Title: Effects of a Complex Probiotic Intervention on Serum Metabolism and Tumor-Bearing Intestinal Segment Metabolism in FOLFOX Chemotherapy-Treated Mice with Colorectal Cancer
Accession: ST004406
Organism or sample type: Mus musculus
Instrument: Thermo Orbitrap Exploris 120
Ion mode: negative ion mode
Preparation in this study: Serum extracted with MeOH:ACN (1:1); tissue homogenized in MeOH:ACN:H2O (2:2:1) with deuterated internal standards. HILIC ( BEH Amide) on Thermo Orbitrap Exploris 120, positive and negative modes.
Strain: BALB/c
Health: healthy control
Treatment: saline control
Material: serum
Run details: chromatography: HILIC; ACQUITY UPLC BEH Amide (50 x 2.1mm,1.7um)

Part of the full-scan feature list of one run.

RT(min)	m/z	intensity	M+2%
1.27	362.063	1.3e5	-
1.27	302.065	1.2e5	-
1.27	873.666	1.2e5	-
1.27	604.329	1.1e5	-
1.27	929.670	1.1e5	-
1.27	490.488	1.1e5	-
1.27	873.006	9.4e4	-
1.28	982.007	4.0e5	-
1.28	982.673	3.2e5	-
1.28	1012.014	1.9e5	-
1.28	1012.685	1.8e5	-
1.28	329.481	1.8e5	-
1.28	157.027	1.7e5	-
1.28	642.993	1.7e5	-
1.28	818.338	1.3e5	-
1.28	1146.763	1.3e5	-
1.28	918.756	1.3e5	-
1.28	821.001	1.2e5	-
1.28	1026.015	1.1e5	-
1.28	870.009	1.0e5	-
1.28	1064.021	9.5e4	-
1.28	152.883	9.3e4	-
1.28	136.863	9.3e4	-
1.29	1017.008	1.9e5	-
1.29	121.944	1.1e5	-
1.30	640.330	2.1e5	-
1.30	500.320	2.0e5	-
1.30	293.053	2.0e5	-
1.30	732.995	1.2e5	-
1.30	1079.261	1.0e5	-
1.31	292.069	2.3e5	-
1.31	925.010	2.0e5	-
1.31	767.332	1.6e5	-
1.31	837.751	1.2e5	-
1.32	496.992	1.4e5	-
1.32	294.066	7.6e4	-
1.33	837.004	5.5e5	-
1.33	983.004	9.7e4	-
1.35	731.498	2.0e5	-
1.35	640.996	2.0e5	-
